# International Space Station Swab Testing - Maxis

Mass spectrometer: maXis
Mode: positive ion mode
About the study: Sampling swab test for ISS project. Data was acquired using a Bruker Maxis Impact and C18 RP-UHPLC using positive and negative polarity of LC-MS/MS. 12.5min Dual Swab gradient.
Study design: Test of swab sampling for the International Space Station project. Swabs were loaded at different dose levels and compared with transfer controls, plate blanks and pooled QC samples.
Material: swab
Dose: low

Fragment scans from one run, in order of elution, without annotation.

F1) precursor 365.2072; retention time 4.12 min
<ms2>
<pt mz="93.074" abundance="5"/>
<pt mz="99.048" abundance="6"/>
<pt mz="107.090" abundance="5"/>
<pt mz="109.069" abundance="7"/>
<pt mz="109.106" abundance="5"/>
<pt mz="121.069" abundance="6"/>
<pt mz="123.085" abundance="6"/>
<pt mz="137.101" abundance="7"/>
<pt mz="139.081" abundance="6"/>
<pt mz="149.100" abundance="12"/>
<pt mz="163.118" abundance="6"/>
<pt mz="165.095" abundance="10"/>
<pt mz="205.129" abundance="6"/>
<pt mz="207.108" abundance="5"/>
<pt mz="249.118" abundance="8"/>
<pt mz="307.161" abundance="6"/>
<pt mz="335.195" abundance="6"/>
<pt mz="346.250" abundance="11"/>
<pt mz="349.213" abundance="19"/>
<pt mz="363.189" abundance="50"/>
<pt mz="363.224" abundance="17"/>
<pt mz="365.207" abundance="100"/>
</ms2>

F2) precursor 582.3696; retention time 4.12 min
<ms2>
<pt mz="73.033" abundance="15"/>
<pt mz="80.058" abundance="16"/>
<pt mz="87.047" abundance="11"/>
<pt mz="89.063" abundance="69"/>
<pt mz="102.072" abundance="22"/>
<pt mz="124.084" abundance="20"/>
<pt mz="133.090" abundance="100"/>
<pt mz="134.093" abundance="6"/>
<pt mz="146.098" abundance="9"/>
<pt mz="155.104" abundance="15"/>
<pt mz="177.118" abundance="27"/>
<pt mz="184.080" abundance="6"/>
<pt mz="267.166" abundance="19"/>
<pt mz="317.123" abundance="7"/>
<pt mz="337.117" abundance="12"/>
<pt mz="349.211" abundance="6"/>
<pt mz="353.171" abundance="7"/>
<pt mz="558.035" abundance="9"/>
<pt mz="579.340" abundance="16"/>
<pt mz="579.364" abundance="16"/>
<pt mz="580.342" abundance="7"/>
<pt mz="580.385" abundance="8"/>
</ms2>

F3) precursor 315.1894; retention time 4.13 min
<ms2>
<pt mz="98.979" abundance="8"/>
<pt mz="105.037" abundance="17"/>
<pt mz="107.053" abundance="14"/>
<pt mz="116.990" abundance="2"/>
<pt mz="123.085" abundance="2"/>
<pt mz="124.996" abundance="3"/>
<pt mz="125.100" abundance="2"/>
<pt mz="143.007" abundance="2"/>
<pt mz="147.086" abundance="3"/>
<pt mz="149.065" abundance="34"/>
<pt mz="150.068" abundance="2"/>
<pt mz="159.002" abundance="5"/>
<pt mz="171.003" abundance="2"/>
<pt mz="177.013" abundance="3"/>
<pt mz="183.002" abundance="3"/>
<pt mz="189.014" abundance="2"/>
<pt mz="201.014" abundance="3"/>
<pt mz="219.023" abundance="3"/>
<pt mz="237.101" abundance="2"/>
<pt mz="249.039" abundance="2"/>
<pt mz="267.099" abundance="2"/>
<pt mz="315.189" abundance="100"/>
</ms2>

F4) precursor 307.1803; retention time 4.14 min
<ms2>
<pt mz="101.062" abundance="16"/>
<pt mz="107.052" abundance="59"/>
<pt mz="109.070" abundance="12"/>
<pt mz="111.085" abundance="10"/>
<pt mz="119.091" abundance="16"/>
<pt mz="121.068" abundance="10"/>
<pt mz="123.086" abundance="11"/>
<pt mz="131.054" abundance="100"/>
<pt mz="132.057" abundance="18"/>
<pt mz="133.069" abundance="22"/>
<pt mz="133.105" abundance="12"/>
<pt mz="135.085" abundance="19"/>
<pt mz="145.106" abundance="16"/>
<pt mz="147.087" abundance="19"/>
<pt mz="147.120" abundance="10"/>
<pt mz="159.086" abundance="27"/>
<pt mz="161.102" abundance="11"/>
<pt mz="163.117" abundance="16"/>
<pt mz="171.086" abundance="9"/>
<pt mz="173.103" abundance="33"/>
<pt mz="175.118" abundance="10"/>
<pt mz="187.118" abundance="21"/>
</ms2>

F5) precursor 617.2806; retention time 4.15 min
<ms2>
<pt mz="89.064" abundance="19"/>
<pt mz="133.090" abundance="29"/>
<pt mz="144.081" abundance="10"/>
<pt mz="166.096" abundance="8"/>
<pt mz="177.118" abundance="26"/>
<pt mz="221.146" abundance="6"/>
<pt mz="303.128" abundance="4"/>
<pt mz="331.965" abundance="9"/>
<pt mz="335.195" abundance="5"/>
<pt mz="337.116" abundance="5"/>
<pt mz="349.215" abundance="6"/>
<pt mz="351.225" abundance="8"/>
<pt mz="393.984" abundance="14"/>
<pt mz="413.991" abundance="10"/>
<pt mz="415.985" abundance="13"/>
<pt mz="456.002" abundance="14"/>
<pt mz="476.010" abundance="13"/>
<pt mz="478.008" abundance="26"/>
<pt mz="540.027" abundance="69"/>
<pt mz="558.037" abundance="27"/>
<pt mz="615.263" abundance="15"/>
<pt mz="617.280" abundance="100"/>
</ms2>

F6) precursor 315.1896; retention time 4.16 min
<ms2>
<pt mz="97.068" abundance="3"/>
<pt mz="97.106" abundance="3"/>
<pt mz="98.980" abundance="4"/>
<pt mz="99.049" abundance="4"/>
<pt mz="105.038" abundance="32"/>
<pt mz="105.074" abundance="3"/>
<pt mz="106.041" abundance="3"/>
<pt mz="107.053" abundance="8"/>
<pt mz="107.090" abundance="4"/>
<pt mz="111.085" abundance="4"/>
<pt mz="117.073" abundance="3"/>
<pt mz="125.065" abundance="4"/>
<pt mz="125.100" abundance="4"/>
<pt mz="149.065" abundance="79"/>
<pt mz="150.068" abundance="4"/>
<pt mz="151.045" abundance="4"/>
<pt mz="153.098" abundance="3"/>
<pt mz="159.002" abundance="3"/>
<pt mz="175.120" abundance="3"/>
<pt mz="211.082" abundance="4"/>
<pt mz="255.165" abundance="5"/>
<pt mz="315.189" abundance="100"/>
</ms2>

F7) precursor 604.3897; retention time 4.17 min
<ms2>
<pt mz="73.031" abundance="10"/>
<pt mz="80.058" abundance="18"/>
<pt mz="87.048" abundance="13"/>
<pt mz="89.064" abundance="63"/>
<pt mz="102.071" abundance="17"/>
<pt mz="124.086" abundance="26"/>
<pt mz="133.091" abundance="100"/>
<pt mz="134.097" abundance="9"/>
<pt mz="146.099" abundance="10"/>
<pt mz="155.105" abundance="15"/>
<pt mz="167.077" abundance="11"/>
<pt mz="177.119" abundance="36"/>
<pt mz="181.057" abundance="10"/>
<pt mz="293.184" abundance="10"/>
<pt mz="323.158" abundance="11"/>
<pt mz="323.194" abundance="14"/>
<pt mz="335.201" abundance="11"/>
<pt mz="337.123" abundance="13"/>
<pt mz="349.210" abundance="13"/>
<pt mz="365.151" abundance="13"/>
<pt mz="391.226" abundance="16"/>
<pt mz="393.204" abundance="11"/>
</ms2>

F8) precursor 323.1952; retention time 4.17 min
<ms2>
<pt mz="99.048" abundance="8"/>
<pt mz="107.090" abundance="6"/>
<pt mz="109.068" abundance="8"/>
<pt mz="109.106" abundance="6"/>
<pt mz="119.089" abundance="6"/>
<pt mz="123.046" abundance="8"/>
<pt mz="123.086" abundance="12"/>
<pt mz="135.084" abundance="9"/>
<pt mz="145.105" abundance="6"/>
<pt mz="147.083" abundance="6"/>
<pt mz="151.084" abundance="5"/>
<pt mz="159.124" abundance="5"/>
<pt mz="161.101" abundance="8"/>
<pt mz="163.120" abundance="7"/>
<pt mz="165.098" abundance="6"/>
<pt mz="215.030" abundance="5"/>
<pt mz="247.142" abundance="6"/>
<pt mz="249.156" abundance="54"/>
<pt mz="305.184" abundance="6"/>
<pt mz="321.145" abundance="12"/>
<pt mz="321.179" abundance="20"/>
<pt mz="323.194" abundance="100"/>
</ms2>

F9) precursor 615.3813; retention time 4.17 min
<ms2>
<pt mz="89.063" abundance="63"/>
<pt mz="107.054" abundance="23"/>
<pt mz="129.075" abundance="22"/>
<pt mz="133.091" abundance="100"/>
<pt mz="144.082" abundance="30"/>
<pt mz="157.107" abundance="40"/>
<pt mz="166.094" abundance="26"/>
<pt mz="167.076" abundance="26"/>
<pt mz="175.118" abundance="36"/>
<pt mz="177.118" abundance="56"/>
<pt mz="184.078" abundance="21"/>
<pt mz="221.146" abundance="24"/>
<pt mz="233.091" abundance="30"/>
<pt mz="303.124" abundance="22"/>
<pt mz="335.190" abundance="22"/>
<pt mz="337.121" abundance="27"/>
<pt mz="391.223" abundance="34"/>
<pt mz="403.186" abundance="18"/>
<pt mz="405.200" abundance="30"/>
<pt mz="407.219" abundance="27"/>
<pt mz="612.356" abundance="39"/>
<pt mz="613.379" abundance="24"/>
</ms2>

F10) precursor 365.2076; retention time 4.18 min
<ms2>
<pt mz="99.048" abundance="13"/>
<pt mz="107.053" abundance="10"/>
<pt mz="107.091" abundance="9"/>
<pt mz="121.106" abundance="7"/>
<pt mz="125.063" abundance="7"/>
<pt mz="135.048" abundance="8"/>
<pt mz="149.063" abundance="14"/>
<pt mz="154.129" abundance="14"/>
<pt mz="165.061" abundance="18"/>
<pt mz="165.095" abundance="10"/>
<pt mz="167.075" abundance="12"/>
<pt mz="172.138" abundance="8"/>
<pt mz="191.017" abundance="9"/>
<pt mz="219.013" abundance="13"/>
<pt mz="249.119" abundance="27"/>
<pt mz="328.240" abundance="7"/>
<pt mz="346.252" abundance="26"/>
<pt mz="347.252" abundance="8"/>
<pt mz="349.214" abundance="15"/>
<pt mz="363.191" abundance="46"/>
<pt mz="363.223" abundance="19"/>
<pt mz="365.206" abundance="100"/>
</ms2>

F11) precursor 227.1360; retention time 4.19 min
<ms2>
<pt mz="79.058" abundance="41"/>
<pt mz="81.074" abundance="35"/>
<pt mz="91.058" abundance="50"/>
<pt mz="93.073" abundance="70"/>
<pt mz="95.053" abundance="23"/>
<pt mz="95.090" abundance="100"/>
<pt mz="97.070" abundance="15"/>
<pt mz="105.038" abundance="85"/>
<pt mz="105.074" abundance="45"/>
<pt mz="107.053" abundance="40"/>
<pt mz="107.090" abundance="61"/>
<pt mz="117.074" abundance="23"/>
<pt mz="119.091" abundance="22"/>
<pt mz="121.069" abundance="22"/>
<pt mz="121.106" abundance="27"/>
<pt mz="130.082" abundance="20"/>
<pt mz="131.089" abundance="21"/>
<pt mz="135.086" abundance="26"/>
<pt mz="135.122" abundance="70"/>
<pt mz="145.107" abundance="86"/>
<pt mz="149.064" abundance="48"/>
<pt mz="163.118" abundance="65"/>
</ms2>

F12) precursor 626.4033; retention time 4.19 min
<ms2>
<pt mz="87.048" abundance="3"/>
<pt mz="89.063" abundance="7"/>
<pt mz="102.071" abundance="5"/>
<pt mz="124.086" abundance="7"/>
<pt mz="131.076" abundance="2"/>
<pt mz="133.091" abundance="17"/>
<pt mz="151.046" abundance="4"/>
<pt mz="155.106" abundance="2"/>
<pt mz="177.118" abundance="8"/>
<pt mz="399.212" abundance="3"/>
<pt mz="415.175" abundance="2"/>
<pt mz="457.007" abundance="2"/>
<pt mz="477.015" abundance="2"/>
<pt mz="479.009" abundance="3"/>
<pt mz="540.024" abundance="3"/>
<pt mz="541.029" abundance="8"/>
<pt mz="559.044" abundance="4"/>
<pt mz="622.053" abundance="3"/>
<pt mz="623.057" abundance="100"/>
<pt mz="623.370" abundance="2"/>
<pt mz="624.058" abundance="26"/>
<pt mz="624.382" abundance="2"/>
</ms2>

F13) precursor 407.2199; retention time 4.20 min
<ms2>
<pt mz="107.089" abundance="5"/>
<pt mz="111.085" abundance="4"/>
<pt mz="123.047" abundance="4"/>
<pt mz="125.100" abundance="5"/>
<pt mz="165.096" abundance="4"/>
<pt mz="167.075" abundance="7"/>
<pt mz="215.138" abundance="8"/>
<pt mz="219.156" abundance="11"/>
<pt mz="225.118" abundance="4"/>
<pt mz="233.125" abundance="13"/>
<pt mz="237.168" abundance="14"/>
<pt mz="249.118" abundance="5"/>
<pt mz="251.135" abundance="100"/>
<pt mz="252.137" abundance="12"/>
<pt mz="265.150" abundance="10"/>
<pt mz="291.204" abundance="4"/>
<pt mz="293.146" abundance="17"/>
<pt mz="389.210" abundance="18"/>
<pt mz="390.211" abundance="4"/>
<pt mz="405.204" abundance="25"/>
<pt mz="405.241" abundance="12"/>
<pt mz="407.219" abundance="93"/>
</ms2>

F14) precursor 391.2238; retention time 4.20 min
<ms2>
<pt mz="99.047" abundance="2"/>
<pt mz="107.090" abundance="2"/>
<pt mz="111.084" abundance="2"/>
<pt mz="125.100" abundance="3"/>
<pt mz="135.087" abundance="2"/>
<pt mz="149.101" abundance="2"/>
<pt mz="153.096" abundance="2"/>
<pt mz="159.120" abundance="2"/>
<pt mz="161.100" abundance="2"/>
<pt mz="167.076" abundance="3"/>
<pt mz="171.109" abundance="2"/>
<pt mz="227.138" abundance="4"/>
<pt mz="245.148" abundance="3"/>
<pt mz="251.136" abundance="10"/>
<pt mz="258.146" abundance="2"/>
<pt mz="333.182" abundance="6"/>
<pt mz="373.213" abundance="12"/>
<pt mz="374.214" abundance="3"/>
<pt mz="375.228" abundance="4"/>
<pt mz="389.205" abundance="6"/>
<pt mz="389.266" abundance="100"/>
<pt mz="391.224" abundance="79"/>
</ms2>

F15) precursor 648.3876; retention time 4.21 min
<ms2>
<pt mz="89.064" abundance="12"/>
<pt mz="102.072" abundance="5"/>
<pt mz="124.085" abundance="5"/>
<pt mz="133.090" abundance="18"/>
<pt mz="144.082" abundance="6"/>
<pt mz="146.098" abundance="4"/>
<pt mz="155.107" abundance="3"/>
<pt mz="177.120" abundance="10"/>
<pt mz="305.179" abundance="3"/>
<pt mz="323.192" abundance="3"/>
<pt mz="331.164" abundance="4"/>
<pt mz="333.180" abundance="3"/>
<pt mz="335.199" abundance="5"/>
<pt mz="337.117" abundance="23"/>
<pt mz="337.214" abundance="6"/>
<pt mz="349.209" abundance="4"/>
<pt mz="351.223" abundance="3"/>
<pt mz="367.221" abundance="3"/>
<pt mz="421.235" abundance="3"/>
<pt mz="645.377" abundance="5"/>
<pt mz="645.875" abundance="4"/>
<pt mz="648.388" abundance="100"/>
</ms2>

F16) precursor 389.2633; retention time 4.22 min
<ms2>
<pt mz="97.105" abundance="1"/>
<pt mz="125.100" abundance="2"/>
<pt mz="167.076" abundance="2"/>
<pt mz="171.108" abundance="1"/>
<pt mz="185.087" abundance="1"/>
<pt mz="191.075" abundance="1"/>
<pt mz="227.135" abundance="3"/>
<pt mz="245.144" abundance="1"/>
<pt mz="249.097" abundance="1"/>
<pt mz="251.132" abundance="1"/>
<pt mz="277.094" abundance="2"/>
<pt mz="291.112" abundance="1"/>
<pt mz="293.091" abundance="1"/>
<pt mz="305.090" abundance="3"/>
<pt mz="306.094" abundance="1"/>
<pt mz="307.105" abundance="1"/>
<pt mz="309.120" abundance="1"/>
<pt mz="319.106" abundance="1"/>
<pt mz="333.179" abundance="1"/>
<pt mz="337.116" abundance="2"/>
<pt mz="373.209" abundance="3"/>
<pt mz="389.264" abundance="100"/>
</ms2>

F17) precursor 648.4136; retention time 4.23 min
<ms2>
<pt mz="89.063" abundance="77"/>
<pt mz="102.071" abundance="19"/>
<pt mz="133.090" abundance="81"/>
<pt mz="155.109" abundance="15"/>
<pt mz="177.118" abundance="29"/>
<pt mz="181.057" abundance="12"/>
<pt mz="207.071" abundance="14"/>
<pt mz="233.088" abundance="12"/>
<pt mz="303.121" abundance="28"/>
<pt mz="305.180" abundance="18"/>
<pt mz="333.175" abundance="14"/>
<pt mz="335.155" abundance="12"/>
<pt mz="335.195" abundance="32"/>
<pt mz="337.116" abundance="100"/>
<pt mz="337.204" abundance="20"/>
<pt mz="338.121" abundance="19"/>
<pt mz="347.196" abundance="18"/>
<pt mz="349.207" abundance="34"/>
<pt mz="351.223" abundance="26"/>
<pt mz="365.211" abundance="14"/>
<pt mz="405.194" abundance="12"/>
<pt mz="421.170" abundance="13"/>
</ms2>

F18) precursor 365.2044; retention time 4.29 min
<ms2>
<pt mz="99.047" abundance="7"/>
<pt mz="109.068" abundance="7"/>
<pt mz="109.104" abundance="6"/>
<pt mz="119.088" abundance="7"/>
<pt mz="123.046" abundance="7"/>
<pt mz="125.098" abundance="10"/>
<pt mz="135.084" abundance="9"/>
<pt mz="145.105" abundance="6"/>
<pt mz="149.101" abundance="6"/>
<pt mz="163.115" abundance="6"/>
<pt mz="165.098" abundance="6"/>
<pt mz="167.074" abundance="6"/>
<pt mz="181.054" abundance="10"/>
<pt mz="195.106" abundance="6"/>
<pt mz="249.153" abundance="15"/>
<pt mz="267.165" abundance="13"/>
<pt mz="307.195" abundance="16"/>
<pt mz="347.187" abundance="6"/>
<pt mz="349.207" abundance="9"/>
<pt mz="363.190" abundance="38"/>
<pt mz="363.221" abundance="21"/>
<pt mz="365.205" abundance="100"/>
</ms2>

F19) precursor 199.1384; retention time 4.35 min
<ms2>
<pt mz="65.041" abundance="4"/>
<pt mz="67.059" abundance="4"/>
<pt mz="73.032" abundance="4"/>
<pt mz="79.058" abundance="4"/>
<pt mz="91.057" abundance="100"/>
<pt mz="92.061" abundance="9"/>
<pt mz="93.073" abundance="6"/>
<pt mz="95.088" abundance="12"/>
<pt mz="96.092" abundance="3"/>
<pt mz="99.048" abundance="6"/>
<pt mz="99.083" abundance="8"/>
<pt mz="109.069" abundance="6"/>
<pt mz="109.106" abundance="8"/>
<pt mz="119.065" abundance="4"/>
<pt mz="127.114" abundance="4"/>
<pt mz="131.090" abundance="4"/>
<pt mz="137.100" abundance="3"/>
<pt mz="155.111" abundance="4"/>
<pt mz="176.987" abundance="3"/>
<pt mz="179.031" abundance="3"/>
<pt mz="197.025" abundance="3"/>
<pt mz="199.138" abundance="26"/>
</ms2>

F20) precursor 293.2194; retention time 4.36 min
<ms2>
<pt mz="81.072" abundance="47"/>
<pt mz="93.074" abundance="56"/>
<pt mz="95.089" abundance="54"/>
<pt mz="97.068" abundance="93"/>
<pt mz="105.073" abundance="64"/>
<pt mz="107.089" abundance="57"/>
<pt mz="119.089" abundance="73"/>
<pt mz="121.105" abundance="53"/>
<pt mz="123.084" abundance="96"/>
<pt mz="125.063" abundance="100"/>
<pt mz="127.114" abundance="84"/>
<pt mz="131.089" abundance="58"/>
<pt mz="133.104" abundance="70"/>
<pt mz="145.104" abundance="64"/>
<pt mz="149.100" abundance="91"/>
<pt mz="151.117" abundance="53"/>
<pt mz="159.122" abundance="50"/>
<pt mz="179.008" abundance="51"/>
<pt mz="189.133" abundance="57"/>
<pt mz="191.112" abundance="66"/>
<pt mz="209.123" abundance="83"/>
<pt mz="291.165" abundance="51"/>
</ms2>

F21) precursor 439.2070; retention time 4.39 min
<ms2>
<pt mz="125.101" abundance="3"/>
<pt mz="135.083" abundance="2"/>
<pt mz="137.101" abundance="3"/>
<pt mz="139.080" abundance="2"/>
<pt mz="149.100" abundance="2"/>
<pt mz="153.096" abundance="3"/>
<pt mz="165.096" abundance="4"/>
<pt mz="177.095" abundance="4"/>
<pt mz="195.067" abundance="4"/>
<pt mz="209.085" abundance="5"/>
<pt mz="231.061" abundance="2"/>
<pt mz="233.086" abundance="15"/>
<pt mz="239.128" abundance="2"/>
<pt mz="265.109" abundance="2"/>
<pt mz="379.221" abundance="2"/>
<pt mz="419.209" abundance="2"/>
<pt mz="419.242" abundance="2"/>
<pt mz="419.286" abundance="6"/>
<pt mz="436.251" abundance="9"/>
<pt mz="437.262" abundance="37"/>
<pt mz="437.297" abundance="54"/>
<pt mz="439.206" abundance="100"/>
</ms2>

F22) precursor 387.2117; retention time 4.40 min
<ms2>
<pt mz="83.088" abundance="100"/>
<pt mz="95.089" abundance="50"/>
<pt mz="97.068" abundance="42"/>
<pt mz="97.104" abundance="48"/>
<pt mz="107.088" abundance="99"/>
<pt mz="111.083" abundance="73"/>
<pt mz="123.081" abundance="39"/>
<pt mz="125.061" abundance="57"/>
<pt mz="125.101" abundance="80"/>
<pt mz="127.080" abundance="47"/>
<pt mz="135.083" abundance="61"/>
<pt mz="137.099" abundance="42"/>
<pt mz="139.080" abundance="39"/>
<pt mz="149.100" abundance="76"/>
<pt mz="153.096" abundance="49"/>
<pt mz="157.090" abundance="66"/>
<pt mz="161.100" abundance="56"/>
<pt mz="163.117" abundance="63"/>
<pt mz="167.074" abundance="52"/>
<pt mz="213.117" abundance="41"/>
<pt mz="227.134" abundance="53"/>
<pt mz="233.082" abundance="40"/>
</ms2>

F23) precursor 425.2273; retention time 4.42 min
<ms2>
<pt mz="95.051" abundance="8"/>
<pt mz="97.104" abundance="12"/>
<pt mz="107.089" abundance="10"/>
<pt mz="111.084" abundance="8"/>
<pt mz="119.090" abundance="7"/>
<pt mz="123.046" abundance="11"/>
<pt mz="125.099" abundance="15"/>
<pt mz="135.084" abundance="8"/>
<pt mz="139.079" abundance="15"/>
<pt mz="153.097" abundance="8"/>
<pt mz="163.115" abundance="8"/>
<pt mz="165.097" abundance="11"/>
<pt mz="209.084" abundance="43"/>
<pt mz="213.117" abundance="8"/>
<pt mz="217.148" abundance="11"/>
<pt mz="265.110" abundance="12"/>
<pt mz="351.223" abundance="12"/>
<pt mz="422.234" abundance="9"/>
<pt mz="422.272" abundance="10"/>
<pt mz="423.211" abundance="48"/>
<pt mz="423.247" abundance="71"/>
<pt mz="425.227" abundance="100"/>
</ms2>

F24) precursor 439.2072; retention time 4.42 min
<ms2>
<pt mz="107.088" abundance="5"/>
<pt mz="135.085" abundance="3"/>
<pt mz="137.063" abundance="3"/>
<pt mz="149.099" abundance="5"/>
<pt mz="151.117" abundance="3"/>
<pt mz="153.096" abundance="3"/>
<pt mz="165.097" abundance="3"/>
<pt mz="177.096" abundance="3"/>
<pt mz="195.070" abundance="6"/>
<pt mz="209.085" abundance="3"/>
<pt mz="227.066" abundance="3"/>
<pt mz="233.085" abundance="15"/>
<pt mz="239.134" abundance="4"/>
<pt mz="251.093" abundance="3"/>
<pt mz="255.100" abundance="3"/>
<pt mz="273.108" abundance="3"/>
<pt mz="291.123" abundance="3"/>
<pt mz="419.288" abundance="9"/>
<pt mz="436.253" abundance="14"/>
<pt mz="437.227" abundance="16"/>
<pt mz="437.299" abundance="100"/>
<pt mz="439.207" abundance="33"/>
</ms2>

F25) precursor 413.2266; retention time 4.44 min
<ms2>
<pt mz="91.057" abundance="8"/>
<pt mz="95.052" abundance="9"/>
<pt mz="99.047" abundance="9"/>
<pt mz="107.088" abundance="19"/>
<pt mz="109.067" abundance="10"/>
<pt mz="123.083" abundance="10"/>
<pt mz="125.099" abundance="19"/>
<pt mz="131.089" abundance="19"/>
<pt mz="135.083" abundance="8"/>
<pt mz="149.100" abundance="38"/>
<pt mz="165.096" abundance="8"/>
<pt mz="211.099" abundance="12"/>
<pt mz="217.150" abundance="9"/>
<pt mz="231.104" abundance="11"/>
<pt mz="291.127" abundance="34"/>
<pt mz="351.151" abundance="57"/>
<pt mz="352.153" abundance="10"/>
<pt mz="410.271" abundance="9"/>
<pt mz="411.174" abundance="34"/>
<pt mz="411.247" abundance="12"/>
<pt mz="411.276" abundance="14"/>
<pt mz="413.226" abundance="100"/>
</ms2>

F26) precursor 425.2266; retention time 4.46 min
<ms2>
<pt mz="97.066" abundance="3"/>
<pt mz="99.047" abundance="4"/>
<pt mz="123.044" abundance="3"/>
<pt mz="125.065" abundance="3"/>
<pt mz="125.098" abundance="3"/>
<pt mz="127.079" abundance="4"/>
<pt mz="135.085" abundance="4"/>
<pt mz="149.100" abundance="4"/>
<pt mz="151.117" abundance="3"/>
<pt mz="163.117" abundance="4"/>
<pt mz="165.095" abundance="5"/>
<pt mz="193.124" abundance="4"/>
<pt mz="209.084" abundance="10"/>
<pt mz="227.065" abundance="3"/>
<pt mz="227.135" abundance="3"/>
<pt mz="231.063" abundance="4"/>
<pt mz="351.223" abundance="10"/>
<pt mz="422.232" abundance="3"/>
<pt mz="422.273" abundance="3"/>
<pt mz="423.209" abundance="18"/>
<pt mz="423.246" abundance="25"/>
<pt mz="425.227" abundance="100"/>
</ms2>

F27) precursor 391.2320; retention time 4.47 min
<ms2>
<pt mz="83.088" abundance="70"/>
<pt mz="95.088" abundance="15"/>
<pt mz="97.104" abundance="41"/>
<pt mz="107.088" abundance="28"/>
<pt mz="111.084" abundance="71"/>
<pt mz="125.100" abundance="94"/>
<pt mz="129.094" abundance="19"/>
<pt mz="139.079" abundance="40"/>
<pt mz="157.089" abundance="100"/>
<pt mz="171.106" abundance="54"/>
<pt mz="175.101" abundance="28"/>
<pt mz="189.115" abundance="23"/>
<pt mz="203.134" abundance="29"/>
<pt mz="213.118" abundance="68"/>
<pt mz="217.150" abundance="68"/>
<pt mz="227.132" abundance="40"/>
<pt mz="231.128" abundance="53"/>
<pt mz="245.144" abundance="62"/>
<pt mz="355.222" abundance="24"/>
<pt mz="373.231" abundance="64"/>
<pt mz="374.231" abundance="22"/>
<pt mz="389.204" abundance="32"/>
</ms2>

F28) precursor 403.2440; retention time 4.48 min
<ms2>
<pt mz="83.088" abundance="22"/>
<pt mz="95.088" abundance="30"/>
<pt mz="97.104" abundance="21"/>
<pt mz="105.036" abundance="20"/>
<pt mz="105.072" abundance="21"/>
<pt mz="107.088" abundance="19"/>
<pt mz="123.084" abundance="62"/>
<pt mz="125.063" abundance="39"/>
<pt mz="125.100" abundance="38"/>
<pt mz="141.096" abundance="25"/>
<pt mz="149.063" abundance="27"/>
<pt mz="149.100" abundance="36"/>
<pt mz="151.079" abundance="47"/>
<pt mz="171.106" abundance="19"/>
<pt mz="179.005" abundance="19"/>
<pt mz="187.102" abundance="22"/>
<pt mz="217.148" abundance="24"/>
<pt mz="227.134" abundance="50"/>
<pt mz="243.128" abundance="25"/>
<pt mz="245.145" abundance="28"/>
<pt mz="249.116" abundance="100"/>
<pt mz="289.152" abundance="19"/>
</ms2>

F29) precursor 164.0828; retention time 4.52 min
<ms2>
<pt mz="68.999" abundance="1"/>
<pt mz="77.042" abundance="27"/>
<pt mz="81.035" abundance="3"/>
<pt mz="84.962" abundance="6"/>
<pt mz="91.057" abundance="2"/>
<pt mz="95.052" abundance="13"/>
<pt mz="105.037" abundance="100"/>
<pt mz="106.041" abundance="4"/>
<pt mz="107.053" abundance="2"/>
<pt mz="116.061" abundance="2"/>
<pt mz="119.003" abundance="2"/>
<pt mz="119.085" abundance="1"/>
<pt mz="124.091" abundance="3"/>
</ms2>

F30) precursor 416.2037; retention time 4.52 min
<ms2>
<pt mz="89.061" abundance="3"/>
<pt mz="99.047" abundance="7"/>
<pt mz="105.036" abundance="18"/>
<pt mz="107.087" abundance="3"/>
<pt mz="109.106" abundance="3"/>
<pt mz="123.048" abundance="3"/>
<pt mz="123.084" abundance="2"/>
<pt mz="125.101" abundance="3"/>
<pt mz="127.079" abundance="3"/>
<pt mz="133.105" abundance="3"/>
<pt mz="145.051" abundance="7"/>
<pt mz="149.064" abundance="100"/>
<pt mz="150.066" abundance="12"/>
<pt mz="151.076" abundance="2"/>
<pt mz="153.094" abundance="3"/>
<pt mz="167.110" abundance="3"/>
<pt mz="193.090" abundance="5"/>
<pt mz="203.148" abundance="3"/>
<pt mz="227.133" abundance="4"/>
<pt mz="233.108" abundance="4"/>
<pt mz="335.194" abundance="3"/>
<pt mz="414.226" abundance="2"/>
</ms2>
